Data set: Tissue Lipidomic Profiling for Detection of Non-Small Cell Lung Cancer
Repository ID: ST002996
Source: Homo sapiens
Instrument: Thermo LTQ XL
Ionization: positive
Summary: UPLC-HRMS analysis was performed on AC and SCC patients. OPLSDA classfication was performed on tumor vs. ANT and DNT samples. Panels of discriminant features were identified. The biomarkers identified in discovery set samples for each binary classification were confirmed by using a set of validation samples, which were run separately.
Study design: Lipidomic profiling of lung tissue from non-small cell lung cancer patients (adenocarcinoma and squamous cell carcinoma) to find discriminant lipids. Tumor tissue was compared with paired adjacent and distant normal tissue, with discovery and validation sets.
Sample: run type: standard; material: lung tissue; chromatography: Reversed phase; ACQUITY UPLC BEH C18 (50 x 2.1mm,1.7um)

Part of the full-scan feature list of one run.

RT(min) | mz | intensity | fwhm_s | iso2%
3.35 | 116.0821 | 8.4e4 | 18 | -
3.37 | 148.0869 | 1.9e5 | 261 | -
3.37 | 530.3485 | 1.7e5 | 38 | -
3.37 | 548.8480 | 1.7e5 | 19 | -
3.37 | 526.4316 | 1.6e5 | 90 | -
3.37 | 636.9003 | 1.4e5 | 14 | -
3.37 | 270.2792 | 8.3e4 | 18 | -
3.39 | 173.0809 | 1.4e5 | 24 | -
3.39 | 293.9897 | 1.2e5 | 141 | -
3.39 | 540.4473 | 1.1e5 | 49 | -
3.39 | 217.0467 | 9.8e4 | 15 | -
3.39 | 311.3139 | 9.7e4 | 43 | -
3.39 | 418.3293 | 8.4e4 | 12 | -
3.39 | 193.0972 | 8.1e4 | 9 | -
3.41 | 770.6138 | 3.2e5 | 57 | -
3.41 | 614.8871 | 1.6e5 | 149 | -
3.41 | 549.1489 | 1.6e5 | 13 | -
3.41 | 496.4210 | 1.4e5 | 48 | -
3.41 | 130.0864 | 1.4e5 | 297 | -
3.41 | 394.3083 | 1.2e5 | 41 | -
3.41 | 283.2631 | 1.1e5 | 69 | -
3.41 | 361.3658 | 9.3e4 | 34 | -
3.41 | 340.3769 | 9.0e4 | 20 | -
3.41 | 163.1328 | 8.4e4 | 13 | -
3.43 | 618.5569 | 3.4e5 | 6 | -
3.43 | 409.3119 | 1.4e5 | 51 | -
3.43 | 124.0759 | 1.4e5 | 355 | -
3.43 | 1098.6779 | 1.3e5 | 41 | -
3.43 | 431.4116 | 1.3e5 | 54 | -
3.43 | 111.0920 | 1.1e5 | 14 | -
3.45 | 624.1635 | 2.1e5 | 8 | -
3.45 | 592.1920 | 1.8e5 | 5 | -
3.45 | 448.3035 | 1.4e5 | 58 | -
3.45 | 556.4424 | 1.4e5 | 231 | -
3.45 | 424.3117 | 1.2e5 | 14 | -
3.45 | 445.4007 | 1.2e5 | 45 | -
3.45 | 128.0708 | 1.1e5 | 16 | -
3.45 | 266.1234 | 9.9e4 | 15 | -
3.45 | 313.1987 | 9.3e4 | 22 | -
3.45 | 146.0811 | 8.9e4 | 14 | -
3.45 | 357.3557 | 8.7e4 | 13 | -
3.45 | 466.5348 | 7.8e4 | 9 | -
3.47 | 424.2824 | 1.6e5 | 49 | -
3.47 | 297.2619 | 1.4e5 | 274 | -
3.47 | 389.1234 | 1.2e5 | 44 | -
3.47 | 452.3947 | 1.2e5 | 50 | -
3.47 | 355.0699 | 1.1e5 | 5 | -
3.47 | 155.0815 | 9.2e4 | 27 | -
3.47 | 370.4319 | 8.9e4 | 18 | -
3.47 | 338.3147 | 8.5e4 | 14 | -
3.49 | 173.0804 | 1.4e5 | 7 | -
3.49 | 658.4114 | 1.3e5 | 79 | -
3.49 | 229.1799 | 1.1e5 | 11 | -
3.49 | 167.1067 | 1.1e5 | 7 | -
3.49 | 745.5652 | 1.0e5 | 22 | -
3.49 | 223.1692 | 9.3e4 | 16 | -
3.51 | 371.1011 | 2.3e5 | 8 | -
3.51 | 406.3574 | 1.8e5 | 20 | -
3.51 | 181.1434 | 1.2e5 | 141 | -
3.51 | 190.0499 | 1.1e5 | 182 | -
3.51 | 684.2032 | 1.1e5 | 22 | -
3.51 | 413.3821 | 1.0e5 | 16 | -
3.51 | 350.2304 | 1.0e5 | 16 | -
3.51 | 202.1077 | 8.7e4 | 19 | -
3.53 | 231.0839 | 1.6e5 | 135 | -
3.53 | 166.0864 | 1.1e5 | 39 | -
3.53 | 162.1026 | 8.5e4 | 16 | -
3.55 | 556.5303 | 2.9e5 | 9 | -
3.55 | 409.3386 | 1.7e5 | 88 | -
3.55 | 110.0604 | 1.3e5 | 307 | -
3.55 | 332.2197 | 1.2e5 | 112 | -
3.55 | 200.1645 | 1.2e5 | 150 | -
3.55 | 259.1347 | 1.1e5 | 9 | -
3.55 | 304.0246 | 1.0e5 | 7 | -
3.56 | 242.2842 | 1.2e5 | 108 | -
3.56 | 386.3992 | 1.1e5 | 77 | -
3.56 | 142.0863 | 1.0e5 | 12 | -
3.56 | 123.0919 | 1.0e5 | 25 | -
3.56 | 101.5810 | 9.0e4 | 54 | -
3.58 | 469.4363 | 3.8e5 | 44 | -
3.58 | 457.4362 | 3.0e5 | 73 | -
3.58 | 771.6169 | 2.2e5 | 52 | -
3.58 | 317.1960 | 1.6e5 | 348 | -
3.58 | 818.6120 | 1.6e5 | 65 | -
3.58 | 100.0762 | 1.3e5 | 188 | -
3.58 | 431.3844 | 1.2e5 | 5 | -
3.58 | 593.1250 | 1.2e5 | 73 | -
3.58 | 183.0918 | 1.0e5 | 53 | -
3.58 | 298.0211 | 9.5e4 | 8 | -
3.58 | 341.3517 | 9.3e4 | 15 | -
3.58 | 489.3983 | 8.9e4 | 20 | -
3.58 | 123.0807 | 8.5e4 | 25 | -
3.58 | 351.3453 | 7.5e4 | 11 | -
3.60 | 429.3886 | 1.8e5 | 46 | -
3.60 | 517.3115 | 1.3e5 | 57 | -
3.60 | 394.3527 | 1.2e5 | 16 | -
3.60 | 173.0804 | 1.2e5 | 14 | -
3.60 | 338.3249 | 1.1e5 | 9 | -
3.60 | 164.0819 | 1.1e5 | 84 | -
3.60 | 153.0910 | 1.1e5 | 15 | -
3.60 | 408.3683 | 9.8e4 | 34 | -
3.60 | 150.0762 | 9.0e4 | 21 | -
3.60 | 153.1022 | 8.7e4 | 13 | -
3.62 | 406.3013 | 1.9e5 | 62 | -
3.62 | 506.4248 | 1.7e5 | 45 | -
3.62 | 227.1835 | 1.2e5 | 77 | -
3.62 | 213.1597 | 1.2e5 | 15 | -
3.62 | 154.0050 | 1.0e5 | 19 | -
3.62 | 259.0394 | 1.0e5 | 7 | -
3.64 | 414.4306 | 3.0e5 | 12 | -
3.64 | 554.5144 | 2.8e5 | 12 | -
3.64 | 117.0662 | 1.3e5 | 246 | -
3.64 | 155.1066 | 1.1e5 | 39 | -
3.64 | 471.4160 | 1.0e5 | 24 | -
3.64 | 120.0559 | 9.6e4 | 18 | -
3.64 | 251.1433 | 9.4e4 | 15 | -
3.64 | 1103.6342 | 9.3e4 | 16 | -
3.64 | 426.3215 | 8.4e4 | 12 | -
3.64 | 272.2584 | 8.1e4 | 12 | -
3.64 | 165.1024 | 7.8e4 | 13 | -
3.66 | 425.3046 | 1.4e5 | 66 | -
3.66 | 340.3939 | 1.2e5 | 34 | -
3.66 | 470.4399 | 1.2e5 | 13 | -
3.66 | 351.2700 | 8.6e4 | 12 | -
3.68 | 797.6334 | 2.4e5 | 57 | -
3.68 | 338.3205 | 2.1e5 | 79 | -
3.68 | 653.4409 | 2.0e5 | 5 | -
3.68 | 435.3640 | 1.8e5 | 73 | -
3.68 | 270.2791 | 1.3e5 | 18 | -
3.68 | 170.0662 | 1.3e5 | 157 | -
3.68 | 433.0907 | 1.2e5 | 26 | -
3.68 | 363.3297 | 1.2e5 | 77 | -
3.68 | 143.0396 | 9.7e4 | 33 | -
3.68 | 195.1592 | 9.6e4 | 5 | -
3.68 | 186.1489 | 8.4e4 | 16 | -
3.70 | 602.5616 | 2.9e5 | 6 | -
3.70 | 538.5198 | 2.2e5 | 29 | -
3.70 | 327.2528 | 1.2e5 | 65 | -
3.70 | 467.1941 | 9.4e4 | 26 | -
3.70 | 406.3659 | 8.1e4 | 8 | -
3.72 | 186.1125 | 1.3e5 | 309 | -
3.72 | 128.0708 | 1.1e5 | 161 | -
3.72 | 153.0659 | 9.3e4 | 13 | -
3.74 | 435.3277 | 1.9e5 | 79 | -
3.74 | 758.2218 | 1.2e5 | 27 | -
3.74 | 172.1696 | 1.2e5 | 20 | -
3.76 | 553.5303 | 1.9e5 | 7 | -
3.76 | 469.3785 | 1.2e5 | 11 | -
3.76 | 230.1751 | 1.0e5 | 46 | -
3.76 | 111.0920 | 1.0e5 | 31 | -
3.76 | 116.0822 | 9.8e4 | 11 | -
3.76 | 443.0355 | 9.2e4 | 24 | -
3.78 | 338.3633 | 1.7e5 | 9 | -
3.78 | 792.5961 | 1.4e5 | 61 | -
3.78 | 246.2428 | 1.4e5 | 277 | -
3.78 | 185.0921 | 1.1e5 | 12 | -
3.78 | 153.0910 | 8.9e4 | 12 | -
3.78 | 350.2306 | 8.6e4 | 9 | -
3.80 | 173.0812 | 1.6e5 | 13 | -
3.80 | 399.0715 | 1.4e5 | 371 | -
3.80 | 411.1056 | 1.2e5 | 29 | -
3.80 | 246.1013 | 1.0e5 | 31 | -
3.80 | 548.8477 | 9.4e4 | 7 | -
3.82 | 466.5349 | 1.0e5 | 12 | -
3.82 | 122.0603 | 8.3e4 | 8 | -
3.84 | 412.3785 | 3.2e5 | 69 | -
3.84 | 236.1676 | 1.0e5 | 12 | -
3.84 | 361.3659 | 9.9e4 | 13 | -
3.84 | 658.4116 | 9.9e4 | 8 | -
3.84 | 169.0972 | 9.2e4 | 19 | -
3.84 | 150.0662 | 8.8e4 | 26 | -
3.84 | 450.3347 | 8.7e4 | 20 | -
3.84 | 232.0339 | 8.6e4 | 6 | -
3.86 | 227.1835 | 1.1e5 | 8 | -
3.86 | 181.1223 | 1.1e5 | 15 | -
3.86 | 120.0559 | 9.2e4 | 13 | -
3.86 | 266.1517 | 8.0e4 | 26 | -
3.88 | 438.5034 | 1.5e5 | 6 | -
3.88 | 293.9896 | 1.3e5 | 148 | -
3.88 | 161.0822 | 1.2e5 | 88 | -
3.88 | 137.0961 | 1.0e5 | 9 | -
3.88 | 311.3139 | 9.6e4 | 21 | -
3.88 | 352.2461 | 8.8e4 | 25 | -
3.88 | 327.2015 | 8.5e4 | 18 | -
3.90 | 371.3156 | 1.4e5 | 71 | -
3.90 | 259.1346 | 1.3e5 | 40 | -
3.90 | 175.0978 | 1.0e5 | 24 | -
3.90 | 133.0973 | 8.4e4 | 11 | -
3.92 | 173.0799 | 1.5e5 | 9 | -
3.92 | 685.5357 | 1.2e5 | 5 | -
3.92 | 143.1179 | 9.3e4 | 6 | -
3.92 | 745.5651 | 9.1e4 | 25 | -
3.92 | 223.1692 | 9.0e4 | 14 | -
3.94 | 213.1597 | 1.1e5 | 20 | -
3.94 | 350.2305 | 8.3e4 | 6 | -
3.94 | 530.3487 | 7.9e4 | 7 | -
3.94 | 360.1328 | 7.5e4 | 11 | -
3.94 | 227.1641 | 7.2e4 | 9 | -
3.96 | 136.1122 | 1.2e5 | 25 | -
3.96 | 571.1431 | 9.7e4 | 27 | -
3.96 | 540.5357 | 9.6e4 | 8 | -
3.98 | 340.3578 | 3.2e5 | 7 | -
3.98 | 180.1019 | 1.1e5 | 176 | -
4.00 | 570.5098 | 1.1e5 | 14 | -
4.00 | 537.1666 | 9.1e4 | 21 | -
4.00 | 394.3083 | 8.5e4 | 11 | -
4.02 | 139.9879 | 3.5e5 | 5 | -
4.02 | 272.2583 | 1.2e5 | 26 | -
4.02 | 157.1224 | 1.1e5 | 34 | -
4.04 | 256.2271 | 1.3e5 | 99 | -
4.04 | 131.1625 | 1.2e5 | 251 | -
4.04 | 195.1591 | 1.2e5 | 37 | -
4.04 | 394.3528 | 1.1e5 | 22 | -
4.04 | 116.0822 | 9.8e4 | 13 | -
4.04 | 190.9793 | 9.7e4 | 8 | -
4.04 | 751.5662 | 9.4e4 | 16 | -
4.04 | 496.4210 | 9.2e4 | 13 | -
4.04 | 181.0648 | 8.0e4 | 8 | -
4.04 | 252.1886 | 7.1e4 | 13 | -
4.06 | 429.2404 | 1.4e5 | 67 | -
4.06 | 406.3574 | 1.2e5 | 7 | -
4.06 | 259.0394 | 1.1e5 | 25 | -
4.06 | 199.1693 | 7.4e4 | 11 | -
4.06 | 188.1282 | 7.2e4 | 11 | -
4.07 | 657.6504 | 1.5e5 | 5 | -
4.07 | 447.3962 | 1.3e5 | 68 | -
4.07 | 636.9004 | 1.3e5 | 53 | -
4.07 | 173.0806 | 1.0e5 | 16 | -
4.07 | 526.8346 | 9.7e4 | 12 | -
4.07 | 167.0815 | 9.6e4 | 12 | -
4.07 | 411.1056 | 9.6e4 | 15 | -
4.07 | 313.2139 | 8.9e4 | 26 | -
4.07 | 186.1490 | 8.4e4 | 15 | -
4.09 | 192.1382 | 1.8e5 | 178 | -
4.09 | 168.1019 | 1.3e5 | 135 | -
4.09 | 447.3461 | 1.3e5 | 48 | -
4.09 | 312.1659 | 1.1e5 | 44 | -
4.09 | 109.0764 | 1.1e5 | 51 | -
4.09 | 734.5924 | 9.4e4 | 13 | -
4.09 | 250.0798 | 8.5e4 | 13 | -
4.09 | 182.1904 | 7.7e4 | 15 | -
4.11 | 346.3317 | 1.4e5 | 89 | -
4.11 | 265.1433 | 1.0e5 | 9 | -
4.11 | 570.4577 | 9.3e4 | 20 | -
4.13 | 155.1067 | 9.4e4 | 7 | -
4.13 | 298.0211 | 8.9e4 | 18 | -
4.13 | 503.2959 | 8.4e4 | 7 | -
4.13 | 236.1676 | 7.6e4 | 11 | -
4.13 | 828.6197 | 6.8e4 | 12 | -
4.15 | 554.5147 | 9.9e4 | 8 | -
4.15 | 157.1224 | 9.0e4 | 13 | -
4.17 | 609.5563 | 3.2e5 | 7 | -
4.17 | 181.1223 | 1.0e5 | 9 | -
4.19 | 546.4880 | 2.8e5 | 145 | -
4.19 | 520.3331 | 1.5e5 | 44 | -
4.19 | 138.0662 | 1.1e5 | 19 | -
4.19 | 458.2806 | 1.0e5 | 22 | -
4.21 | 296.0240 | 1.8e5 | 706 | -
4.21 | 276.1958 | 1.4e5 | 312 | -
4.21 | 637.5879 | 1.1e5 | 11 | -
4.21 | 357.0081 | 1.1e5 | 41 | -
4.21 | 143.1180 | 8.9e4 | 8 | -
4.23 | 603.5456 | 2.2e5 | 6 | -
4.23 | 291.2723 | 1.0e5 | 35 | -
4.23 | 350.2304 | 9.3e4 | 25 | -
4.23 | 274.1051 | 7.6e4 | 13 | -
4.25 | 145.0496 | 1.3e5 | 178 | -
4.25 | 154.0975 | 1.0e5 | 35 | -
4.25 | 190.0499 | 1.0e5 | 51 | -
4.25 | 137.0250 | 8.7e4 | 11 | -
4.27 | 452.3944 | 1.9e5 | 13 | -
4.27 | 730.5466 | 1.6e5 | 124 | -
4.27 | 152.0819 | 1.3e5 | 121 | -
4.27 | 600.4683 | 1.1e5 | 25 | -
4.27 | 137.0822 | 1.0e5 | 12 | -
4.27 | 319.2438 | 7.3e4 | 14 | -
4.27 | 185.0921 | 7.3e4 | 9 | -
4.29 | 266.1233 | 1.3e5 | 29 | -
4.29 | 389.1234 | 1.1e5 | 77 | -
4.29 | 239.0890 | 8.7e4 | 33 | -
4.31 | 624.5674 | 1.7e5 | 6 | -
4.31 | 151.0866 | 1.4e5 | 262 | -
4.31 | 431.4114 | 1.0e5 | 13 | -
4.31 | 548.8484 | 8.8e4 | 15 | -
4.31 | 175.0978 | 8.1e4 | 8 | -
4.31 | 279.2723 | 7.9e4 | 7 | -
4.31 | 360.1328 | 7.8e4 | 11 | -
4.33 | 628.5872 | 2.0e5 | 6 | -
4.33 | 156.1384 | 9.6e4 | 14 | -
4.33 | 242.2841 | 9.2e4 | 16 | -
4.33 | 144.1747 | 8.7e4 | 35 | -
4.35 | 579.5460 | 2.2e5 | 8 | -
4.35 | 173.0812 | 1.3e5 | 25 | -
4.35 | 394.3083 | 9.2e4 | 13 | -
4.35 | 213.1598 | 8.5e4 | 34 | -
4.39 | 123.0919 | 1.1e5 | 78 | -
4.39 | 146.0924 | 1.1e5 | 73 | -
4.39 | 156.1020 | 1.0e5 | 20 | -
4.39 | 313.1987 | 9.7e4 | 28 | -
4.39 | 426.3214 | 8.1e4 | 18 | -
4.41 | 681.6138 | 1.3e5 | 65 | -
4.41 | 167.0816 | 9.5e4 | 8 | -
4.41 | 215.1642 | 8.6e4 | 16 | -
4.41 | 150.0662 | 8.1e4 | 12 | -
4.43 | 306.3003 | 1.3e5 | 155 | -
4.43 | 172.1696 | 1.2e5 | 14 | -
4.43 | 466.5347 | 8.4e4 | 11 | -
4.45 | 441.2977 | 1.5e5 | 147 | -
4.45 | 449.0580 | 1.3e5 | 29 | -
4.45 | 259.0394 | 1.2e5 | 19 | -
4.45 | 478.4617 | 1.1e5 | 5 | -
4.45 | 320.3162 | 1.0e5 | 42 | -
4.45 | 183.0918 | 9.2e4 | 29 | -
4.45 | 409.3118 | 8.1e4 | 11 | -
4.49 | 371.1013 | 1.1e5 | 49 | -
4.49 | 818.6119 | 8.2e4 | 12 | -
4.49 | 453.1677 | 8.0e4 | 7 | -
4.51 | 197.0372 | 1.5e5 | 16 | -
4.51 | 182.9852 | 1.4e5 | 38 | -
4.51 | 474.2856 | 1.3e5 | 93 | -
4.51 | 429.3405 | 1.2e5 | 39 | -
4.51 | 734.5925 | 1.1e5 | 48 | -
4.51 | 537.1666 | 9.1e4 | 33 | -
4.51 | 294.2427 | 8.8e4 | 39 | -
4.53 | 298.2435 | 2.5e5 | 622 | -
4.53 | 548.8478 | 1.2e5 | 44 | -
4.53 | 304.0245 | 1.1e5 | 53 | -
4.55 | 217.0468 | 1.1e5 | 26 | -
4.55 | 496.4211 | 9.0e4 | 15 | -
4.55 | 163.1118 | 8.3e4 | 18 | -
4.55 | 207.0726 | 7.2e4 | 9 | -
4.57 | 365.1295 | 1.2e5 | 184 | -
4.57 | 425.3049 | 1.1e5 | 32 | -
4.57 | 338.3633 | 1.1e5 | 11 | -
4.57 | 173.0796 | 1.1e5 | 31 | -
4.57 | 246.1013 | 1.0e5 | 29 | -
4.57 | 185.0234 | 1.0e5 | 46 | -
4.57 | 227.1835 | 1.0e5 | 24 | -
4.59 | 750.5622 | 1.7e5 | 117 | -
4.59 | 771.6173 | 1.5e5 | 47 | -
4.59 | 150.0914 | 1.2e5 | 47 | -
4.59 | 298.0212 | 1.0e5 | 45 | -
4.59 | 135.0553 | 1.0e5 | 20 | -
4.59 | 431.4117 | 7.8e4 | 16 | -
4.60 | 591.5459 | 1.5e5 | 6 | -
4.62 | 141.1638 | 1.5e5 | 145 | -
4.62 | 220.1056 | 1.1e5 | 7 | -
4.62 | 109.0764 | 1.0e5 | 18 | -
4.62 | 379.3014 | 1.0e5 | 34 | -
4.62 | 185.0921 | 9.9e4 | 11 | -
4.62 | 396.2592 | 9.3e4 | 47 | -
4.62 | 435.3275 | 9.3e4 | 8 | -
4.62 | 163.1328 | 8.7e4 | 26 | -
4.62 | 312.3261 | 8.7e4 | 24 | -
4.64 | 383.3311 | 1.4e5 | 162 | -
4.64 | 459.6274 | 1.3e5 | 18 | -
4.64 | 328.2847 | 1.1e5 | 74 | -
4.64 | 146.0812 | 1.0e5 | 45 | -
4.64 | 309.0193 | 8.2e4 | 9 | -
4.64 | 327.2014 | 7.9e4 | 28 | -
4.66 | 121.1248 | 2.0e5 | 8 | -
4.66 | 452.3943 | 9.5e4 | 11 | -
4.66 | 250.0798 | 9.3e4 | 13 | -
4.68 | 259.1346 | 1.2e5 | 38 | -
4.68 | 154.0050 | 9.7e4 | 26 | -
4.68 | 150.0662 | 7.6e4 | 8 | -
4.68 | 363.3103 | 7.1e4 | 11 | -
4.70 | 174.1277 | 1.5e5 | 442 | -
4.70 | 436.3410 | 1.1e5 | 14 | -
4.70 | 593.1250 | 1.0e5 | 51 | -
4.70 | 242.2842 | 1.0e5 | 12 | -
4.70 | 506.4246 | 9.9e4 | 7 | -
4.70 | 181.1222 | 9.8e4 | 25 | -
4.70 | 717.6117 | 8.6e4 | 12 | -
4.72 | 311.3140 | 1.1e5 | 13 | -
4.72 | 116.0822 | 9.8e4 | 38 | -
4.72 | 157.1224 | 8.3e4 | 27 | -
4.72 | 338.3252 | 8.2e4 | 11 | -
4.72 | 450.0832 | 7.1e4 | 14 | -
4.74 | 127.0391 | 1.3e5 | 37 | -
4.74 | 111.0921 | 9.5e4 | 32 | -
4.76 | 173.0810 | 1.2e5 | 8 | -
4.76 | 246.1013 | 1.1e5 | 21 | -
4.78 | 473.2653 | 1.1e5 | 54 | -
4.78 | 474.3047 | 1.1e5 | 19 | -
4.78 | 172.1696 | 9.8e4 | 9 | -
4.78 | 425.0609 | 9.2e4 | 9 | -
4.78 | 187.0973 | 8.0e4 | 14 | -
4.78 | 361.3658 | 7.7e4 | 11 | -
4.80 | 526.3333 | 1.8e5 | 179 | -
4.80 | 141.1022 | 1.2e5 | 223 | -
4.80 | 570.4580 | 1.2e5 | 19 | -
4.80 | 658.9126 | 1.1e5 | 12 | -
4.80 | 253.0499 | 1.1e5 | 18 | -
4.80 | 818.6121 | 8.0e4 | 14 | -
4.80 | 265.1432 | 6.7e4 | 6 | -
4.82 | 295.2268 | 1.2e5 | 79 | -
4.82 | 143.0396 | 7.2e4 | 5 | -
4.84 | 542.5148 | 1.6e5 | 5 | -
4.84 | 570.8610 | 1.4e5 | 41 | -
